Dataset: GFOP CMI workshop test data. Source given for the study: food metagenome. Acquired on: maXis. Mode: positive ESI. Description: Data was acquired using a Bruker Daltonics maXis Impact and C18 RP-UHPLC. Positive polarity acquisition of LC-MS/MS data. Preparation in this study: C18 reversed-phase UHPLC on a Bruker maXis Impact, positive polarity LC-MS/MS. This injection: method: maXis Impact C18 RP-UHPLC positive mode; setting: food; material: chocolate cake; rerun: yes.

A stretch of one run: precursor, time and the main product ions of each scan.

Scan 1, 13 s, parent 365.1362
203.0514 72
244.0805 100
245.0859 37
347.0895 37

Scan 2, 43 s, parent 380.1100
138.0646 11
181.0721 86
182.0762 10
198.1119 8
203.0537 100
203.1380 7
216.1234 33
217.1261 13
221.0644 19
237.0296 8
255.0397 14
273.0507 39
341.1708 6
342.1745 6

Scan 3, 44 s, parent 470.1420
138.0657 7
181.0719 100
182.0746 10
200.0454 5
209.0490 6
255.0404 9
273.0502 22
289.1254 14
293.0639 9
297.0503 12
315.0604 9
399.0831 5
417.0937 32
418.0965 7

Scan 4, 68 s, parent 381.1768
105.0666 24
120.0836 8
166.0860 8
171.0819 9
181.0585 10
203.0525 100
205.0485 18
231.1134 7
236.0908 48
254.1011 52
255.1053 12
276.1333 13
277.1237 10
362.1255 7

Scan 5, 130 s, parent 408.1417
144.0365 8
153.0446 12
166.0448 10
195.0884 14
204.0631 21
210.0768 12
217.0700 66
230.1371 11
232.0709 68
235.0804 28
241.0774 100
287.0677 14
320.1071 29
323.1969 12

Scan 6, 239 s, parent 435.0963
120.0821 13
123.0435 8
127.0383 14
136.0736 6
147.0445 21
153.0158 6
271.0573 17
273.0741 20
283.0600 98
284.0622 19
302.9952 7
303.0491 100
304.0465 14
313.0679 8

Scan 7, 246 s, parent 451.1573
110.0712 3
120.0781 4
127.0383 4
158.1167 4
258.1023 7
272.0644 4
276.1158 7
285.1100 11
287.0564 5
307.1102 7
389.1562 15
391.1303 6
433.1509 4
451.1579 100

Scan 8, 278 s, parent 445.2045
234.0847 3
242.1530 5
243.0755 4
287.0723 3
297.0374 3
347.0860 3
383.2038 15
384.2142 5
385.1790 6
443.1757 3
445.2035 100

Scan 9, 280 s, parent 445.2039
185.0436 3
210.0886 2
297.0385 4
301.1629 6
329.0816 3
335.1387 3
347.0956 2
383.2064 19
385.1820 4
386.1848 3
445.2039 100

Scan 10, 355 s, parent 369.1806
105.0712 5
108.0440 4
115.0532 5
148.1141 8
165.0690 10
176.1091 7
182.0952 18
188.1430 14
198.0895 6
210.0920 100
211.0941 12
238.0844 5
295.1855 6
323.1766 14

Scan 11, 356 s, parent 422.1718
263.0814 100
264.0855 16
281.0917 43
282.0965 5
291.0743 8
309.0858 23
422.1730 6

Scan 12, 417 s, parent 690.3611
122.0594 14
140.0704 21
152.0702 28
170.0818 14
188.0917 79
206.1029 19
220.0380 11
294.0731 12
387.2904 100
388.2932 29
588.3088 18
606.3184 58
607.3215 22
654.3395 9
